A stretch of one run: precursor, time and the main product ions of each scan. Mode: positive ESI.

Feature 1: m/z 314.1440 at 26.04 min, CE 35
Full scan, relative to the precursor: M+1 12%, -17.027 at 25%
   Product m/z     norm. int.
=============================
      134.8568             31
      180.0804              1
      199.0819              4
      210.2169              1
      217.2662              3
      254.1226              2
      270.2443              1
      273.2124              2
      285.8743              2
      290.9347              2
      295.8347             11
      296.8314            100
      305.1703              2

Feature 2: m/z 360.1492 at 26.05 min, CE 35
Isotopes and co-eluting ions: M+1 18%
   Product m/z     norm. int.
=============================
      163.0215             14
      180.9442             19
      197.9344             11
      216.1119              4
      228.0329              5
      230.1603              3
      247.1660              5
      258.8539              8
      270.1143              5
      271.1664              4
      272.1668              4
      272.8511              4
      284.2271              4
      289.0847             12
      294.2298             11
      297.1648              7
      302.1395              3
      306.7237             12
      310.9071              4
      314.0599             34
      324.2343             21
      324.8901             83
      330.2311              4
      332.2148              6
      336.2680              4
      342.0895             26
      342.8459            100
      350.6884             15

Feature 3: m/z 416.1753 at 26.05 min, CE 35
   Product m/z     norm. int.
=============================
      133.0882              1
      135.0081              3
      152.0614             40
      162.9828              9
      166.0869              9
      222.8822              5
      251.9338              2
      285.2815              2
      302.9049              7
      309.1833              1
      320.3834             19
      321.0216             56
      327.0763              1
      338.3822             22
      339.0340            100
      350.2995              2
      353.1230              2
      356.2517              2
      362.2130              1
      363.9392              1
      365.9966              2
      369.0442              1
      371.2437              2
      372.2866              2
      397.2308              7
      398.3516             18
      399.0991              5
      406.9756              2

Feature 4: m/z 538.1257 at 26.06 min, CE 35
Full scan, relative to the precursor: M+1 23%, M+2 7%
   Product m/z     norm. int.
=============================
      231.1372              7
      306.1071             12
      317.0283              5
      334.0278            100
      409.0978             70
      520.2975             11

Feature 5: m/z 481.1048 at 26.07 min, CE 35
   Product m/z     norm. int.
=============================
      231.1381              1
      334.0175              1
      334.9885              2
      352.1140            100
      463.2040              7

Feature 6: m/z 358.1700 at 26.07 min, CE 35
   Product m/z     norm. int.
=============================
      114.9497              6
      150.0526             14
      151.1193             15
      162.8292              4
      195.9378              5
      208.7782             23
      226.0867             10
      227.2374              3
      229.1165              5
      230.0826              3
      245.2033              3
      255.8954              3
      258.1083             11
      258.8250             37
      276.8621              7
      277.7942              3
      285.0813              3
      286.2595              6
      293.0471              4
      294.3479             39
      295.1034            100
      300.9338              4
      312.3063             10
      315.3050              5
      322.9157              3
      328.0760              4
      348.9447              5
      350.0048              3

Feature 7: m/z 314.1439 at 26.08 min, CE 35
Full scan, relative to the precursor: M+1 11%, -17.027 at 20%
   Product m/z     norm. int.
=============================
      135.0184             27
      152.0031              1
      199.1731              2
      202.0951              1
      211.9912              1
      217.1965              1
      232.9895              1
      269.3358              1
      290.9395              1
      296.0049             23
      296.7580            100
      305.0783              3

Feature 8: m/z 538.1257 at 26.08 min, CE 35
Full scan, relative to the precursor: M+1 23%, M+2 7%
   Product m/z     norm. int.
=============================
      231.0971              6
      232.0940              2
      306.0606             11
      307.1479              4
      317.0891              5
      318.1188              2
      334.0212            100
      335.1599             41
      409.1168             77
      410.0978             35
      463.2161              1
      520.2305             10
      521.2482              8

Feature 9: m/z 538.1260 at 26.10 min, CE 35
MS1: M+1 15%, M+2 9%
   Product m/z     norm. int.
=============================
      231.0167              6
      306.0627             11
      317.1666              6
      334.0511            100
      409.1125             72
      463.2129              1
      475.2585              1
      520.2988             12

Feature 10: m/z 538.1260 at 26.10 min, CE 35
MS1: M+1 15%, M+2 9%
   Product m/z     norm. int.
=============================
      231.0314              6
      232.1018              2
      306.0691             10
      307.0317              3
      317.0428              4
      318.0465              1
      334.0641            100
      335.1304             29
      409.0969             81
      410.0773             25
      463.2194              1
      520.1641             11
      521.2211              6

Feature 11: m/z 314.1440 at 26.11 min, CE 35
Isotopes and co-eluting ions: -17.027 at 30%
   Product m/z     norm. int.
=============================
      134.9805             24
      152.1206              2
      199.0598              2
      212.0488              1
      217.2317              1
      268.0327              1
      286.3420             11
      295.9146             13
      296.7824            100

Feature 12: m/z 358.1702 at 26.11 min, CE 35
   Product m/z     norm. int.
=============================
      106.0804              4
      114.8449              4
      119.1315              2
      150.0514              8
      151.0343             12
      161.0596              2
      164.0668              2
      178.0829              2
      196.2165              6
      226.0728              2
      229.1024              3
      247.0890              2
      258.0244              3
      258.7469             17
      268.7103              2
      270.1788              2
      277.0926              2
      282.7465              2
      294.9208            100
      312.2537              5
      313.3865              3
      314.2805              6
      316.3363              3
      327.2106              2
      339.3705             13
      342.3704              3
      349.1579              8
      350.1710              3

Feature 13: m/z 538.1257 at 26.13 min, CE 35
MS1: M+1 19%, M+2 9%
   Product m/z     norm. int.
=============================
      231.0859              7
      306.0667             13
      317.0758              6
      334.0082            100
      409.1085             77
      520.1827             11

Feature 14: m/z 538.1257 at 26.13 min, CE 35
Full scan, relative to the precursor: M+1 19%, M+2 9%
   Product m/z     norm. int.
=============================
      231.1206              5
      232.1142              1
      306.0920              9
      307.0941              4
      317.0933              4
      318.1088              2
      334.0479            100
      335.0447             38
      409.0993             87
      410.1632             31
      463.2399              1
      464.2761              1
      520.2161              9
      521.2383              7

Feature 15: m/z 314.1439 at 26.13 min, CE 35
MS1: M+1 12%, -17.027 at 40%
   Product m/z     norm. int.
=============================
      134.9304             28
      202.0828              1
      268.2704              1
      270.1412              1
      286.3409             10
      296.2900             33
      296.9754            100

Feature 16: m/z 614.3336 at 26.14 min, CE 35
   Product m/z     norm. int.
=============================
      307.2009             33
      323.0450             47
      335.1209             65
      349.3051             61
      409.6857             24
      412.4763             23
      434.2965             40
      438.4045             41
      457.2812             29
      466.1999            100
      480.4719             36
      485.1605             54
      494.0760             43
      496.5788             43
      502.7653             30
      508.2878             35
      511.0781             31
      516.4838             63
      520.7833             45
      542.3646             22
      548.0897             83
      552.4944             40
      554.1364             85
      568.0135             52
      570.0910             22
      578.6302             51
      595.6508             29
      596.2805             82

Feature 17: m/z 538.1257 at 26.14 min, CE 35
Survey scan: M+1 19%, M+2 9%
   Product m/z     norm. int.
=============================
      231.0100              7
      232.1120              2
      233.1289              4
      265.0839              1
      306.0229              5
      307.0380              6
      308.0994             12
      317.0894              2
      318.0517              4
      319.0590              6
      334.0585             47
      335.0993             81
      336.1262            100
      393.1676              2
      409.0703             27
      410.1078             76
      411.1028             91
      464.2576              1
      465.2040              3
      521.2456             14
      522.1937             15

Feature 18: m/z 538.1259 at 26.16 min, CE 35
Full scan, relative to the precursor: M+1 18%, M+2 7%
   Product m/z     norm. int.
=============================
      231.1064              7
      306.1454             11
      317.1080              6
      334.0518            100
      409.1782             71
      520.2060             11

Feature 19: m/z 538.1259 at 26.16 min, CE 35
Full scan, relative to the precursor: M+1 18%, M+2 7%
   Product m/z     norm. int.
=============================
      231.0454              7
      232.0390              2
      305.9856              9
      307.0408              6
      317.0177              3
      318.0170              3
      334.0164            100
      335.0994             52
      391.1107              1
      409.1537             91
      410.1097             45
      520.2000              9
      521.2294             11

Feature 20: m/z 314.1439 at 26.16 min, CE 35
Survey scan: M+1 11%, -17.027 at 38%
   Product m/z     norm. int.
=============================
      134.8719             26
      152.0656              1
      285.7680              1
      296.1224             11
      296.9012            100
      305.3756              1

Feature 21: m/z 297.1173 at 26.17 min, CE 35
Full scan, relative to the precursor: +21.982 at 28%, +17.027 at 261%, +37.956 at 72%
   Product m/z     norm. int.
=============================
      145.0270              8
      147.1643              5
      156.0371              5
      159.0109              5
      168.1845             11
      196.8257             12
      209.0579              5
      219.1881              8
      223.2249              6
      227.2613              9
      237.0889            100
      243.0976             11
      250.2949             13
      251.1355             20
      253.1836             10
      254.1512             16
      255.0673             18
      255.9197              7
      261.2828             20
      266.9361              6
      269.1319             26
      278.2230             31
      279.2280             88
      280.2533              7
      282.2518              6
      287.8980             48
      288.8089             26
      291.1991             10

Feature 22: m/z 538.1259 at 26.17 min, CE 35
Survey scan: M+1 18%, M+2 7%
   Product m/z     norm. int.
=============================
      231.0555              8
      232.0882              4
      233.1469              4
      306.0988              4
      307.0784             10
      308.1667             13
      317.0848              4
      318.0735              5
      319.1541              7
      334.0764             58
      335.0815             86
      336.0646            100
      393.1115              2
      409.1660             37
      410.1025             91
      411.1819             93
      464.1963              1
      465.1307              3
      494.3491              1
      521.2151             16
      522.2546             16

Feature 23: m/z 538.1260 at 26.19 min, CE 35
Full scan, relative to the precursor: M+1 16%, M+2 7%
   Product m/z     norm. int.
=============================
      231.0338              6
      306.1214             12
      317.1010              5
      334.0499            100
      409.1294             78
      463.1498              1
      520.2880             11

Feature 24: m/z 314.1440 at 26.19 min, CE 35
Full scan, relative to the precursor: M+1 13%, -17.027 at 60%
   Product m/z     norm. int.
=============================
      134.9211             22
      279.1343              1
      286.3539              5
      296.0370             13
      296.7946            100

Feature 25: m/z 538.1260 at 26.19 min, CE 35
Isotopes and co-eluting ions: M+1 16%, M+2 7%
   Product m/z     norm. int.
=============================
      231.0756              5
      232.0934              1
      306.0770              9
      307.0745              4
      317.0801              5
      318.2170              2
      334.0365            100
      335.1431             35
      392.1480              1
      409.1063             81
      410.1403             28
      520.2480             10
      521.2314              6

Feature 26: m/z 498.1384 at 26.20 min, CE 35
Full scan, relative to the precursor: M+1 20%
   Product m/z     norm. int.
=============================
      276.1009             24
      318.0306              2
      335.9641             32
      337.0934              3
      347.9554              2
      360.1404              5
      378.0241             19
      402.0598              2
      408.0843              1
      420.0584              3
      438.0261            100

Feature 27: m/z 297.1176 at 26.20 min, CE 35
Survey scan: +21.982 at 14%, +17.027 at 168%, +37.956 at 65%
   Product m/z     norm. int.
=============================
       89.0432             12
      135.0772             34
      145.1063             11
      174.9695             22
      193.2162             14
      207.0792             23
      224.9440             27
      237.1494             50
      238.1944             11
      239.1563             32
      243.0270             11
      249.1790              9
      251.1130             69
      252.0160              9
      253.2901             31
      254.0236             11
      255.0023             21
      260.9987             28
      265.1759             32
      267.0737              9
      273.7487             20
      275.1369             10
      278.3299             59
      279.2345            100
      280.1550             20
      281.2153             17
      288.3443             44
      289.2386             20

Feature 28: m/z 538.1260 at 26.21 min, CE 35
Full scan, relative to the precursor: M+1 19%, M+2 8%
   Product m/z     norm. int.
=============================
      231.0588              7
      306.0139             13
      317.0657              5
      333.9983            100
      391.0917              1
      409.1588             76
      520.2214             12

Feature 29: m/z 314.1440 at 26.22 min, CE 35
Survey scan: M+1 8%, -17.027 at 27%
   Product m/z     norm. int.
=============================
      134.8680             22
      279.0303              1
      295.8912              9
      296.7967            100
      305.3672              1

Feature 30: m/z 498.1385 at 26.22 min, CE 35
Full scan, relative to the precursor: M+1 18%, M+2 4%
   Product m/z     norm. int.
=============================
      276.0869             25
      318.0862              2
      335.9338             31
      337.0297              3
      348.0099              2
      360.0809              5
      378.1588             16
      402.0014              1
      408.1914              1
      420.0794              3
      438.0325            100

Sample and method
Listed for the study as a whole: Petroselinum crispum, blank sample
Acquired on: LTQ-FT (Thermo Fisher Scientific)
Run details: cultivar: Paramount; tissue: shoot; treatment: cultivation shelf grown
Data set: LC-MS analysis of parsley
Accession: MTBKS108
